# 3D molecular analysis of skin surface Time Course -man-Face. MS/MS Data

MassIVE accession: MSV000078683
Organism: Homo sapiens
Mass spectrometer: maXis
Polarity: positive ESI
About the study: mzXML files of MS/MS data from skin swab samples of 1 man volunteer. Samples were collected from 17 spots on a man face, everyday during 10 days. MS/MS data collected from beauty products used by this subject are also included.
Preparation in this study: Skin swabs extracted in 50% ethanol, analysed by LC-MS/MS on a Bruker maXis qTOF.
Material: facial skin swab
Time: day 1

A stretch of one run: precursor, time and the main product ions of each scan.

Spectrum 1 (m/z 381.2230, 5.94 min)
169.162 (107), 206.258 (138), 238.176 (90), 295.210 (138), 297.012 (87), 299.221 (93), 305.263 (79), 313.218 (76), 338.418 (118), 361.234 (115), 367.136 (76), 374.175 (110), 377.679 (113), 379.260 (121), 381.221 (999)

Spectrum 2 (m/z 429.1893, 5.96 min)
124.990 (228), 142.936 (184), 161.013 (204), 177.112 (223), 192.018 (194), 196.131 (199), 223.134 (422), 225.153 (209), 233.165 (233), 241.145 (218), 259.152 (247), 287.185 (296), 305.198 (199), 316.194 (199), 323.187 (209), 349.130 (572), 349.291 (267), 367.145 (179), 380.185 (189), 385.157 (310), 427.257 (213), 429.183 (999)

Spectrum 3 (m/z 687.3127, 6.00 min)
142.939 (274), 192.908 (143), 217.084 (161), 267.172 (116), 343.892 (134), 345.185 (146), 355.154 (466), 356.157 (192), 357.158 (168), 372.276 (128), 373.152 (146), 392.248 (122), 419.216 (134), 527.427 (134), 531.351 (122), 565.308 (137), 651.370 (134), 660.427 (119), 665.352 (119), 684.290 (125), 685.248 (152), 687.309 (999)

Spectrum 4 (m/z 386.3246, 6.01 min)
109.097 (111), 203.146 (147), 211.193 (57), 225.149 (105), 250.237 (126), 277.017 (117), 282.269 (81), 287.071 (129), 315.204 (108), 315.257 (159), 316.715 (114), 325.133 (87), 327.257 (117), 349.131 (90), 349.294 (84), 350.139 (96), 367.125 (132), 367.149 (111), 369.145 (111), 384.197 (126), 384.232 (93), 386.325 (999)

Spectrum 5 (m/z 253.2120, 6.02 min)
115.922 (451), 121.104 (999), 129.978 (921), 141.091 (725), 154.136 (607), 163.152 (902), 169.116 (882), 193.198 (745), 197.023 (490), 219.210 (627), 237.175 (862), 237.221 (725), 237.240 (999)

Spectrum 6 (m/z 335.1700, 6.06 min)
109.131 (282), 245.770 (333), 253.161 (333), 253.213 (999), 254.213 (290), 261.123 (265), 290.178 (785), 295.067 (350), 295.228 (376), 309.867 (213), 313.190 (265), 315.321 (290), 316.697 (393), 319.231 (359), 333.116 (273), 333.167 (367), 333.200 (222), 333.246 (265)

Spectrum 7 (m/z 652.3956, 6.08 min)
278.158 (270), 299.208 (283), 355.154 (539), 357.157 (243), 359.138 (256), 362.935 (223), 396.295 (263), 427.254 (243), 451.177 (270), 465.300 (270), 535.037 (263), 565.327 (315), 586.903 (276), 617.233 (256), 648.361 (243), 649.274 (289), 649.940 (276), 650.008 (348), 650.045 (375), 650.370 (276), 650.415 (263), 652.405 (999)

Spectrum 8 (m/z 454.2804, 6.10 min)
150.134 (97), 227.127 (87), 244.941 (107), 260.037 (71), 276.153 (71), 313.169 (61), 318.219 (36), 340.215 (95), 357.240 (75), 371.171 (65), 373.216 (103), 404.839 (83), 408.978 (63), 413.183 (87), 414.260 (67), 424.182 (89), 437.338 (160), 444.270 (59), 445.530 (40), 447.548 (38), 450.826 (47), 454.281 (999)

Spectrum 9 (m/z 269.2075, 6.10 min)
109.102 (107), 115.064 (104), 125.094 (101), 135.115 (161), 154.096 (121), 158.972 (81), 165.875 (86), 166.142 (138), 201.022 (150), 206.144 (190), 217.205 (112), 229.226 (132), 230.149 (130), 249.149 (170), 249.224 (121), 250.221 (83), 251.160 (164), 251.230 (104), 253.208 (107), 253.230 (107), 267.155 (115), 269.211 (999)

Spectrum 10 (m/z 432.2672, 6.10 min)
89.117 (57), 117.069 (155), 133.082 (137), 226.954 (152), 236.163 (125), 263.147 (89), 281.157 (143), 287.213 (113), 295.221 (104), 303.160 (95), 349.138 (107), 351.698 (75), 365.210 (92), 367.146 (107), 367.236 (107), 368.129 (188), 387.160 (92), 388.175 (176), 393.281 (113), 421.665 (78), 429.730 (51), 432.268 (999)

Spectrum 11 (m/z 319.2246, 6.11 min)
171.107 (290), 273.195 (419), 277.209 (301), 299.205 (408), 301.212 (548), 302.212 (473), 317.179 (279), 317.208 (687), 319.226 (999)

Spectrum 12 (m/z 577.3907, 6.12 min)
136.926 (49), 157.033 (53), 236.814 (65), 241.109 (64), 271.152 (37), 277.203 (50), 279.188 (45), 365.141 (44), 371.197 (65), 403.202 (44), 405.147 (38), 460.123 (37), 468.154 (56), 512.771 (50), 521.333 (53), 543.341 (48), 544.260 (49), 552.079 (52), 558.105 (33), 575.345 (35), 575.838 (56), 577.391 (999)

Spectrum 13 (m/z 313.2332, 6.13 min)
132.104 (94), 160.909 (130), 165.120 (36), 174.056 (107), 185.029 (140), 190.170 (130), 232.045 (123), 232.947 (146), 242.995 (133), 255.245 (120), 255.315 (117), 263.870 (146), 277.216 (120), 279.108 (146), 295.190 (143), 296.861 (88), 297.280 (104), 298.258 (55), 310.308 (130), 311.119 (149), 311.227 (120), 313.234 (999)

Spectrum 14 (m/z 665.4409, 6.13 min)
109.106 (174), 111.085 (163), 174.135 (135), 204.197 (135), 226.186 (145), 228.154 (166), 272.826 (166), 278.955 (131), 321.211 (135), 325.168 (135), 336.955 (138), 337.094 (149), 365.122 (163), 369.122 (152), 425.141 (131), 470.349 (159), 483.378 (142), 513.352 (135), 519.344 (152), 578.204 (152), 619.093 (128), 665.435 (999)

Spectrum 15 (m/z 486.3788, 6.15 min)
108.127 (195), 127.973 (133), 147.111 (136), 180.006 (130), 199.152 (149), 236.157 (208), 241.149 (120), 245.103 (178), 289.158 (169), 339.205 (133), 357.145 (117), 375.226 (123), 401.254 (133), 403.170 (133), 411.166 (146), 419.880 (123), 431.290 (136), 432.854 (162), 468.360 (295), 483.780 (123), 484.388 (279), 486.374 (999)

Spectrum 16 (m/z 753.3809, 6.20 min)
142.938 (174), 292.114 (94), 313.197 (94), 365.125 (107), 365.209 (112), 399.178 (999), 400.177 (272), 401.177 (258), 497.331 (87), 562.339 (101), 605.403 (94), 673.428 (331), 674.451 (208), 678.927 (107), 711.953 (87), 718.959 (137), 719.237 (112), 735.349 (94), 737.434 (94), 750.434 (121), 751.357 (89), 751.440 (135)

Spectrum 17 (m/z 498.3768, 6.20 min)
94.856 (244), 195.103 (280), 226.941 (226), 236.147 (250), 325.269 (226), 343.169 (280), 387.888 (143), 421.325 (208), 422.114 (166), 431.179 (190), 447.358 (202), 450.356 (327), 480.372 (244), 481.372 (190), 486.854 (339), 494.658 (137), 495.274 (280), 495.358 (196), 496.331 (232), 496.373 (232), 496.834 (256), 498.377 (999)

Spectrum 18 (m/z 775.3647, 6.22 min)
260.156 (182), 283.260 (172), 319.226 (192), 320.213 (157), 349.264 (172), 350.240 (261), 397.198 (182), 399.173 (841), 399.781 (182), 400.183 (172), 400.350 (192), 401.227 (261), 416.157 (207), 420.236 (221), 521.320 (187), 523.148 (236), 637.104 (182), 647.070 (217), 705.923 (202), 731.340 (192), 768.398 (182), 775.368 (999)

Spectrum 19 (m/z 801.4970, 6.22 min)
157.078 (170), 200.094 (178), 290.124 (210), 399.173 (161), 402.280 (174), 404.198 (201), 409.207 (178), 497.367 (223), 503.265 (210), 530.874 (250), 538.828 (192), 586.316 (196), 690.384 (187), 724.408 (170), 738.570 (178), 765.311 (196), 783.165 (223), 798.470 (178), 799.434 (170), 799.485 (170), 799.738 (241), 801.494 (999)

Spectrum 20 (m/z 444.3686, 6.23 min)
127.072 (344), 149.063 (511), 224.916 (455), 229.874 (344), 266.733 (144), 293.180 (144), 311.122 (322), 379.096 (433), 383.191 (55), 399.168 (555), 400.175 (422), 401.187 (710), 405.183 (466), 409.787 (244), 412.734 (566), 412.794 (155), 413.158 (111), 413.219 (122), 438.888 (144), 442.747 (233), 442.790 (266), 444.372 (999)

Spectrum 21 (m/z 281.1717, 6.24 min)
114.964 (190), 135.078 (95), 137.138 (220), 139.030 (105), 142.965 (225), 153.149 (200), 169.981 (135), 173.122 (95), 202.194 (315), 209.161 (235), 211.170 (50), 243.203 (175), 257.093 (185), 270.772 (165), 279.181 (220), 281.170 (999)

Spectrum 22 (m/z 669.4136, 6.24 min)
142.938 (101), 151.001 (112), 183.111 (122), 246.142 (117), 269.144 (122), 293.217 (131), 295.697 (109), 313.172 (109), 314.329 (117), 371.171 (122), 399.179 (446), 400.188 (169), 443.205 (114), 527.166 (112), 534.236 (125), 646.300 (109), 654.437 (125), 666.368 (147), 666.460 (103), 667.294 (142), 667.566 (117), 669.421 (999)

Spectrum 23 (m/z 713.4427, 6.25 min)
95.043 (274), 108.875 (198), 113.060 (238), 147.007 (243), 243.113 (238), 287.135 (249), 293.146 (198), 298.224 (223), 323.183 (218), 331.154 (223), 365.122 (264), 367.217 (223), 422.352 (203), 423.146 (264), 442.841 (218), 443.208 (999), 454.340 (208), 570.302 (238), 693.421 (213), 711.414 (213), 711.498 (203), 713.448 (751)

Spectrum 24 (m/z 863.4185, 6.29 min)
126.029 (99), 142.937 (119), 281.056 (68), 329.244 (78), 355.417 (60), 363.260 (82), 364.255 (65), 366.145 (60), 418.259 (57), 437.188 (62), 442.815 (60), 443.016 (72), 443.206 (999), 444.152 (60), 444.210 (216), 447.291 (62), 456.774 (57), 460.281 (66), 528.199 (91), 639.387 (72), 860.469 (54), 863.419 (489)

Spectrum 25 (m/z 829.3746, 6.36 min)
269.137 (127), 284.329 (111), 333.177 (106), 360.924 (96), 387.281 (132), 422.245 (119), 428.385 (114), 437.537 (98), 443.214 (194), 486.064 (135), 487.096 (101), 487.230 (999), 488.230 (352), 489.233 (254), 524.304 (122), 531.270 (119), 569.260 (114), 653.342 (106), 719.322 (98), 779.259 (179), 825.883 (129), 827.479 (104)

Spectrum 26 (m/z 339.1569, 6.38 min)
111.083 (37), 142.939 (109), 144.939 (84), 154.054 (33), 208.775 (31), 270.025 (8), 276.093 (28), 286.959 (14), 290.025 (40), 290.103 (26), 301.183 (30), 304.276 (39), 306.244 (35), 320.259 (53), 328.074 (49), 336.853 (33), 337.075 (40), 337.110 (100), 337.226 (36), 339.156 (999)

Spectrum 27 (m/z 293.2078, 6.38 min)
119.108 (66), 127.110 (72), 135.055 (69), 135.117 (37), 142.085 (54), 175.115 (78), 199.138 (50), 203.220 (16), 275.211 (53), 277.219 (109), 290.157 (29), 291.195 (67), 293.208 (999)

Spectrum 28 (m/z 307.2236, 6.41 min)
137.128 (275), 151.006 (243), 178.889 (243), 181.129 (173), 205.108 (269), 207.157 (211), 224.903 (378), 250.188 (250), 263.925 (224), 280.322 (237), 287.165 (224), 291.233 (224), 305.130 (282), 305.186 (487), 307.224 (999)

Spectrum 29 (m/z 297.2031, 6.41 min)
109.099 (346), 130.990 (210), 135.115 (323), 153.092 (330), 158.962 (308), 163.144 (330), 189.133 (300), 201.188 (300), 213.085 (285), 215.124 (38), 222.112 (315), 251.159 (120), 251.185 (255), 256.158 (240), 261.235 (308), 261.264 (135), 276.146 (263), 277.211 (601), 279.227 (338), 280.229 (255), 297.201 (999)

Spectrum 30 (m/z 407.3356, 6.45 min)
106.096 (706), 129.070 (326), 191.049 (141), 197.798 (434), 218.891 (402), 221.135 (282), 221.167 (337), 239.148 (999), 257.255 (445), 293.210 (423), 295.173 (554), 301.132 (348), 302.993 (391), 303.239 (337), 305.176 (467), 337.218 (163), 339.155 (684), 340.170 (478), 369.191 (423), 388.096 (348), 405.179 (282), 405.255 (337)

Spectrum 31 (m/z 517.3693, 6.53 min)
144.083 (425), 151.121 (315), 155.098 (448), 177.113 (378), 194.767 (252), 199.132 (252), 232.121 (393), 245.137 (228), 250.186 (330), 301.270 (252), 311.024 (244), 324.171 (496), 333.197 (330), 372.160 (275), 377.223 (393), 437.234 (307), 486.810 (330), 493.278 (299), 494.667 (370), 514.421 (244), 515.387 (299), 517.369 (999)

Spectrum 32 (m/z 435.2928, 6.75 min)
106.077 (216), 122.063 (232), 133.085 (277), 144.078 (456), 188.104 (414), 211.123 (220), 232.134 (239), 279.284 (198), 289.168 (213), 297.194 (198), 307.670 (220), 312.285 (327), 322.236 (216), 333.193 (186), 355.284 (323), 402.258 (999), 402.759 (501), 410.236 (361), 410.734 (300), 419.338 (198), 432.369 (205), 435.298 (220)

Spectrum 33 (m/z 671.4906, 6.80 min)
83.090 (94), 133.087 (194), 169.196 (98), 175.089 (121), 180.097 (123), 257.249 (116), 257.278 (137), 258.252 (103), 265.164 (148), 302.245 (89), 345.292 (103), 347.314 (123), 353.206 (105), 398.345 (103), 422.858 (98), 482.910 (89), 503.303 (162), 605.421 (999), 606.420 (255), 607.425 (176), 669.439 (105), 671.490 (456)

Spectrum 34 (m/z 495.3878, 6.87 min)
101.852 (312), 134.090 (352), 158.961 (368), 177.109 (352), 177.216 (336), 207.100 (344), 213.222 (400), 221.133 (344), 223.131 (336), 288.923 (328), 301.271 (320), 307.928 (312), 327.204 (695), 362.930 (384), 365.095 (320), 429.313 (440), 431.327 (336), 451.360 (352), 471.303 (408), 479.317 (320), 493.366 (368), 495.386 (999)

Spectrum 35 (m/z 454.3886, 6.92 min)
140.090 (94), 198.975 (151), 251.125 (121), 255.153 (102), 307.258 (117), 319.227 (143), 331.958 (98), 343.231 (121), 351.190 (140), 385.175 (162), 385.204 (132), 385.307 (173), 386.177 (124), 386.991 (185), 395.324 (140), 413.154 (166), 413.194 (162), 418.242 (204), 451.320 (136), 452.373 (98), 452.504 (102), 454.389 (999)

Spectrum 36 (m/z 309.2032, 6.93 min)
111.119 (105), 137.093 (107), 146.104 (116), 173.059 (118), 179.110 (75), 199.188 (118), 220.990 (52), 223.081 (112), 235.982 (75), 252.179 (86), 253.214 (20), 267.180 (82), 273.217 (68), 291.118 (68), 299.814 (23), 306.359 (71), 307.119 (82), 309.205 (999)

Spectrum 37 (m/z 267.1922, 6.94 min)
139.145 (352), 199.143 (272), 200.170 (416), 200.996 (256), 209.184 (168), 227.196 (240), 232.792 (304), 233.193 (296), 242.880 (296), 244.054 (328), 255.821 (416), 256.162 (312), 265.129 (336), 267.194 (999)

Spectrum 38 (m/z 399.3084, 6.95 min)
178.811 (50), 191.963 (104), 221.126 (71), 239.231 (73), 255.232 (100), 285.175 (50), 310.276 (172), 312.260 (48), 360.410 (27), 361.101 (35), 361.779 (21), 361.839 (58), 362.044 (27), 362.074 (17), 365.201 (17), 366.976 (31), 370.304 (54), 397.286 (150), 399.307 (999)

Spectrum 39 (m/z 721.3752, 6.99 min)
111.079 (121), 135.002 (121), 177.054 (127), 223.280 (142), 287.144 (136), 298.712 (130), 333.217 (115), 337.145 (124), 358.240 (145), 378.251 (213), 425.221 (112), 465.299 (112), 498.877 (118), 539.141 (121), 637.385 (174), 641.487 (115), 672.754 (151), 695.870 (142), 697.104 (148), 697.745 (177), 719.392 (118), 721.373 (999)

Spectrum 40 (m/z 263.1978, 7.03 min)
165.133 (290), 223.090 (234), 224.236 (40), 230.221 (403), 248.081 (193), 261.110 (258), 263.199 (999)

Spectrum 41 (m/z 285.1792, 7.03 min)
96.101 (138), 105.950 (88), 119.017 (43), 122.006 (15), 124.094 (116), 154.992 (83), 205.117 (141), 206.198 (136), 223.200 (88), 233.229 (96), 242.223 (73), 268.080 (86), 283.109 (45), 285.178 (999)

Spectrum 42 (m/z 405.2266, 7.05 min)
137.943 (91), 138.929 (154), 189.032 (149), 200.948 (91), 253.724 (122), 292.222 (103), 294.144 (73), 297.179 (145), 301.208 (108), 312.894 (115), 325.168 (73), 325.272 (999), 325.323 (137), 325.355 (73), 325.779 (73), 326.273 (171), 328.359 (73), 358.312 (100), 385.243 (81), 402.228 (105), 403.286 (122), 405.225 (174)

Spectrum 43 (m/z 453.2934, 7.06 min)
167.031 (112), 185.080 (143), 221.135 (150), 294.254 (87), 313.045 (150), 317.205 (122), 318.194 (105), 332.734 (133), 339.250 (105), 383.179 (98), 384.201 (143), 407.289 (129), 412.305 (80), 413.271 (126), 432.279 (199), 433.314 (143), 436.252 (59), 439.755 (59), 450.327 (115), 451.261 (147), 451.512 (238), 453.292 (999)

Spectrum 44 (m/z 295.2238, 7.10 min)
95.083 (999), 96.904 (765), 97.991 (531), 121.100 (531), 123.957 (390), 125.092 (609), 158.961 (375), 159.999 (671), 196.139 (484), 203.819 (765), 205.162 (562), 233.190 (515), 251.199 (812), 257.182 (546), 257.246 (453), 261.731 (609), 275.264 (531), 279.234 (453), 293.135 (812), 293.162 (390), 293.213 (640), 293.244 (687)

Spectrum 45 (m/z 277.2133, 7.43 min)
105.071 (83), 108.089 (194), 117.065 (178), 133.069 (140), 135.115 (182), 138.135 (210), 140.156 (140), 147.108 (161), 149.093 (256), 151.114 (149), 153.092 (70), 156.044 (153), 163.111 (91), 167.106 (157), 181.118 (120), 195.150 (210), 213.117 (145), 219.210 (219), 261.220 (194), 262.188 (140), 274.007 (120), 277.212 (999)

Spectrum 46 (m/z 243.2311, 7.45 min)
101.054 (189), 103.074 (166), 109.104 (181), 127.112 (193), 129.086 (154), 146.123 (100), 150.903 (154), 151.158 (170), 165.857 (85), 182.178 (170), 186.161 (158), 201.188 (123), 202.194 (120), 205.068 (174), 205.199 (235), 219.100 (135), 219.192 (131), 223.208 (131), 224.207 (216), 226.069 (127), 241.131 (170), 243.231 (999)

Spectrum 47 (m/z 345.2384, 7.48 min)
115.034 (106), 187.200 (67), 217.160 (65), 238.102 (65), 240.232 (85), 261.103 (108), 263.237 (83), 287.182 (73), 299.190 (79), 300.200 (77), 305.207 (88), 329.092 (83), 330.089 (17), 336.988 (67), 342.133 (94), 343.179 (83), 343.231 (67), 345.239 (999)

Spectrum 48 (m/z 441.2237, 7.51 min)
146.053 (325), 151.109 (386), 175.010 (242), 234.011 (340), 300.918 (227), 319.195 (159), 325.215 (265), 348.186 (98), 371.159 (189), 372.095 (242), 372.268 (265), 384.197 (235), 415.507 (280), 438.762 (303), 439.290 (272), 439.318 (265), 441.228 (999)

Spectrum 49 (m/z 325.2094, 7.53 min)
107.920 (33), 149.109 (41), 167.146 (47), 234.739 (29), 243.231 (32), 254.086 (62), 271.208 (49), 273.257 (45), 277.202 (45), 282.182 (34), 282.245 (39), 287.196 (33), 289.223 (42), 298.784 (25), 299.166 (25), 302.986 (42), 306.826 (35), 317.196 (28), 321.768 (32), 322.227 (49), 323.251 (116), 325.211 (999)

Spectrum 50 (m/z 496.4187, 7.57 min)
133.081 (251), 161.127 (290), 184.131 (162), 200.937 (167), 226.830 (218), 226.952 (999), 241.255 (218), 252.892 (156), 270.900 (402), 283.169 (218), 328.226 (218), 330.314 (229), 385.228 (257), 391.346 (218), 427.237 (223), 437.326 (223), 456.098 (296), 479.401 (447), 480.408 (229), 481.425 (201), 494.361 (195), 496.414 (636)

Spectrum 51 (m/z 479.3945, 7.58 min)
113.113 (442), 177.112 (423), 236.955 (48), 239.148 (259), 242.260 (394), 283.170 (999), 287.206 (577), 329.302 (423), 349.220 (490), 354.147 (394), 367.285 (461), 379.278 (240), 392.331 (327), 393.668 (115), 412.859 (288), 413.319 (384), 416.832 (67), 438.092 (307), 453.352 (317), 459.347 (269), 477.304 (269)

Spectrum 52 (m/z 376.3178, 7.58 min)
106.856 (112), 113.999 (99), 160.968 (16), 226.947 (115), 227.007 (29), 264.919 (72), 286.690 (96), 290.300 (37), 334.170 (75), 335.171 (78), 354.094 (118), 356.420 (99), 363.276 (131), 374.264 (99), 376.316 (999)

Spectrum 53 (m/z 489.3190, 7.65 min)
107.148 (141), 162.994 (126), 204.186 (181), 254.146 (200), 265.159 (192), 288.912 (137), 313.208 (126), 325.219 (107), 333.127 (185), 351.194 (130), 381.207 (141), 413.324 (181), 421.281 (89), 425.285 (104), 437.746 (96), 468.150 (89), 471.247 (148), 472.341 (181), 473.397 (126), 486.236 (92), 486.354 (144), 489.318 (999)

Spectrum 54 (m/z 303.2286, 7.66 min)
235.829 (109), 245.231 (217), 265.104 (94), 301.139 (146), 301.294 (131), 303.225 (999)

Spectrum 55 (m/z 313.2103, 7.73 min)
125.130 (77), 128.905 (37), 135.043 (84), 149.124 (72), 154.131 (51), 155.143 (103), 158.129 (66), 158.964 (58), 167.113 (63), 199.990 (52), 206.190 (45), 221.182 (51), 252.227 (73), 280.253 (70), 285.250 (94), 286.245 (66), 293.169 (52), 294.677 (70), 311.129 (35), 311.185 (40), 311.259 (82), 313.211 (999)

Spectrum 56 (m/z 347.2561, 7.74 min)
186.197 (58), 208.126 (40), 265.207 (58), 271.021 (73), 301.210 (78), 303.086 (41), 307.199 (74), 329.869 (40), 345.170 (87), 345.239 (233), 347.253 (999)

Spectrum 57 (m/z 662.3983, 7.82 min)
142.935 (188), 210.127 (135), 257.144 (116), 331.175 (116), 499.082 (111), 513.343 (132), 541.407 (520), 542.405 (156), 557.394 (123), 562.382 (118), 582.440 (116), 627.625 (123), 628.064 (142), 628.405 (999), 628.909 (843), 629.411 (361), 629.908 (171), 630.408 (185), 658.401 (173), 659.415 (178), 660.479 (118), 660.898 (159)

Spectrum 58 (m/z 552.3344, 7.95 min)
201.010 (182), 227.929 (187), 250.177 (182), 251.138 (252), 283.260 (196), 301.208 (159), 327.225 (182), 436.963 (187), 455.219 (229), 485.358 (177), 486.341 (196), 496.834 (182), 518.337 (999), 518.842 (784), 518.923 (215), 519.346 (448), 523.430 (238), 533.399 (201), 549.378 (201), 550.280 (201), 550.336 (177), 550.425 (163)

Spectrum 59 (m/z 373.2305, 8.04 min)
108.096 (194), 135.120 (229), 164.959 (25), 268.984 (268), 275.205 (134), 277.206 (124), 309.285 (229), 315.236 (263), 319.720 (25), 327.232 (169), 330.994 (75), 371.169 (199), 373.232 (999)

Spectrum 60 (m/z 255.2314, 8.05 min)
97.061 (327), 107.081 (249), 111.083 (200), 111.115 (224), 112.012 (268), 121.100 (205), 123.119 (234), 125.133 (366), 135.117 (288), 136.119 (292), 143.124 (278), 149.134 (404), 167.172 (195), 191.181 (717), 192.182 (653), 201.131 (210), 209.191 (804), 210.189 (214), 211.204 (239), 235.237 (205), 243.989 (302), 255.229 (999)

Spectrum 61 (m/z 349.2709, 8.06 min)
112.122 (106), 130.014 (84), 299.067 (134), 302.249 (90), 305.246 (143), 308.320 (87), 319.978 (75), 347.243 (109), 347.281 (190), 349.269 (999)

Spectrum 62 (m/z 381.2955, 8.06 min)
106.946 (234), 244.063 (167), 265.285 (251), 307.346 (28), 311.115 (84), 315.225 (385), 325.944 (123), 364.327 (156), 365.308 (234), 379.150 (257), 379.201 (301), 381.297 (999)

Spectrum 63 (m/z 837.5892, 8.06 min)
147.843 (335), 158.965 (248), 159.964 (219), 226.950 (439), 301.042 (306), 329.247 (208), 353.263 (225), 397.290 (237), 453.195 (219), 458.460 (231), 487.263 (283), 499.260 (219), 566.885 (196), 607.290 (231), 634.879 (208), 636.798 (237), 702.871 (202), 706.553 (231), 707.442 (254), 788.158 (214), 835.676 (243), 837.587 (999)
